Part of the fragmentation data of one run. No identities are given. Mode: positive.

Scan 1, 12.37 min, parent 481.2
266.0 | 51; 311.1 | 48; 331.2 | 52; 333.2 | 57; 334.3 | 51; 419.2 | 51; 441.3 | 158; 442.3 | 51; 451.2 | 63; 464.5 | 48; 470.0 | 57; 479.2 | 52; 479.4 | 46; 481.3 | 1000

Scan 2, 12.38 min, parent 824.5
227.0 | 215; 279.2 | 206; 294.9 | 191; 295.2 | 165; 487.4 | 105; 488.4 | 149; 519.4 | 353; 522.6 | 105; 551.4 | 296; 552.4 | 208; 573.4 | 1000; 574.4 | 237; 824.6 | 120; 824.7 | 112

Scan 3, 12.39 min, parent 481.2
157.0 | 62; 210.1 | 67; 213.1 | 58; 254.2 | 59; 254.3 | 94; 316.1 | 53; 325.4 | 62; 399.2 | 68; 413.3 | 53; 441.3 | 106; 442.3 | 63; 478.3 | 61; 479.2 | 144; 481.3 | 1000

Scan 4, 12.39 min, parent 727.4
149.6 | 94; 185.2 | 95; 216.9 | 115; 227.0 | 125; 362.9 | 134; 523.9 | 115; 624.8 | 90; 685.4 | 350; 686.4 | 152; 687.4 | 94; 725.4 | 122; 725.5 | 559; 727.5 | 1000; 727.6 | 97

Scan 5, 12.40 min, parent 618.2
315.1 | 1000; 316.1 | 309; 317.1 | 340; 333.1 | 815; 334.1 | 118; 335.1 | 314; 521.2 | 827; 522.2 | 206; 523.2 | 205; 524.2 | 138; 577.3 | 583; 578.3 | 223; 579.3 | 521; 580.3 | 184

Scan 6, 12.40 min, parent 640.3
187.9 | 172; 227.0 | 567; 261.1 | 179; 266.0 | 392; 388.9 | 179; 527.2 | 165; 553.3 | 265; 569.3 | 268; 570.3 | 175; 571.8 | 168; 607.4 | 203; 637.4 | 192; 638.7 | 254; 640.4 | 1000

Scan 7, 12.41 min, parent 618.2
315.1 | 540; 317.1 | 208; 333.1 | 649; 334.1 | 134; 335.1 | 223; 521.2 | 812; 522.2 | 330; 523.2 | 414; 524.2 | 98; 562.2 | 79; 577.3 | 1000; 578.3 | 360; 579.3 | 425; 580.3 | 161

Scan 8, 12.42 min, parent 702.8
159.0 | 479; 227.0 | 1000; 239.9 | 67; 291.6 | 67; 294.9 | 93; 362.9 | 205; 401.9 | 70; 430.9 | 845; 431.9 | 140; 432.9 | 75; 498.9 | 188; 634.9 | 72; 699.4 | 85; 702.4 | 194

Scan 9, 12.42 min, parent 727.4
130.0 | 64; 211.2 | 71; 227.0 | 202; 266.0 | 64; 313.3 | 65; 362.9 | 82; 672.3 | 82; 685.4 | 258; 686.4 | 234; 687.4 | 146; 725.4 | 104; 725.5 | 191; 725.6 | 80; 727.5 | 1000

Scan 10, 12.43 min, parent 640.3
122.1 | 160; 158.0 | 154; 159.0 | 160; 161.0 | 129; 161.1 | 132; 170.1 | 168; 204.3 | 132; 227.0 | 317; 299.0 | 140; 517.1 | 148; 535.3 | 148; 570.3 | 154; 638.7 | 252; 640.4 | 1000

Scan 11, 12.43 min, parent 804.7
106.9 | 109; 159.0 | 174; 227.0 | 1000; 266.0 | 178; 294.9 | 115; 362.9 | 431; 430.9 | 220; 432.0 | 107; 498.9 | 224; 537.9 | 136; 566.9 | 140; 605.9 | 115; 673.9 | 123; 705.4 | 103

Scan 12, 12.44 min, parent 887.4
227.0 | 76; 430.9 | 47; 431.9 | 30; 459.2 | 32; 466.5 | 132; 467.5 | 85; 516.3 | 32; 575.3 | 34; 593.3 | 64; 594.3 | 41; 816.6 | 30; 827.6 | 61; 885.6 | 191; 887.6 | 1000

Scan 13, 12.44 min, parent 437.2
169.2 | 48; 184.9 | 54; 185.9 | 48; 189.0 | 50; 199.1 | 49; 209.1 | 41; 272.2 | 50; 285.1 | 42; 301.0 | 56; 367.1 | 55; 434.1 | 47; 434.3 | 63; 435.5 | 64; 437.2 | 1000

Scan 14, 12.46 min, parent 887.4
227.0 | 49; 459.2 | 23; 466.5 | 84; 467.5 | 20; 515.2 | 45; 533.3 | 20; 575.3 | 39; 593.3 | 27; 594.3 | 25; 827.5 | 28; 828.5 | 23; 829.6 | 29; 885.5 | 109; 887.6 | 1000

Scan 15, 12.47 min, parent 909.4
227.0 | 877; 430.9 | 350; 516.2 | 229; 576.3 | 247; 577.3 | 465; 661.3 | 321; 662.3 | 415; 663.3 | 612; 664.3 | 346; 904.6 | 239; 905.6 | 1000; 906.6 | 435; 907.5 | 238; 909.5 | 268

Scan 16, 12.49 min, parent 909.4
227.0 | 753; 430.9 | 186; 475.2 | 273; 575.3 | 199; 576.3 | 383; 577.3 | 357; 661.3 | 230; 662.3 | 414; 663.3 | 475; 770.8 | 192; 904.6 | 378; 905.6 | 1000; 906.6 | 376; 909.5 | 671

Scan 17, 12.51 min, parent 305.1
173.1 | 41; 177.1 | 33; 198.0 | 44; 212.6 | 46; 238.0 | 42; 252.8 | 38; 255.0 | 42; 265.1 | 37; 285.1 | 32; 301.7 | 45; 302.1 | 39; 303.1 | 87; 303.1 | 36; 305.2 | 1000

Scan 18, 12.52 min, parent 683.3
148.1 | 84; 149.0 | 68; 159.0 | 136; 227.0 | 227; 229.6 | 74; 430.9 | 87; 456.8 | 82; 581.4 | 81; 597.2 | 90; 618.5 | 84; 627.3 | 78; 681.4 | 71; 681.7 | 70; 683.4 | 1000

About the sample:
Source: Cyanobacteria
MS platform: maXis
Preparation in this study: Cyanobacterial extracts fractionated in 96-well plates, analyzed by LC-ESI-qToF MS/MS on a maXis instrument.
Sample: method: LC-ESI-qToF MS/MS, maXis
Data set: Cyanobacteria
Repository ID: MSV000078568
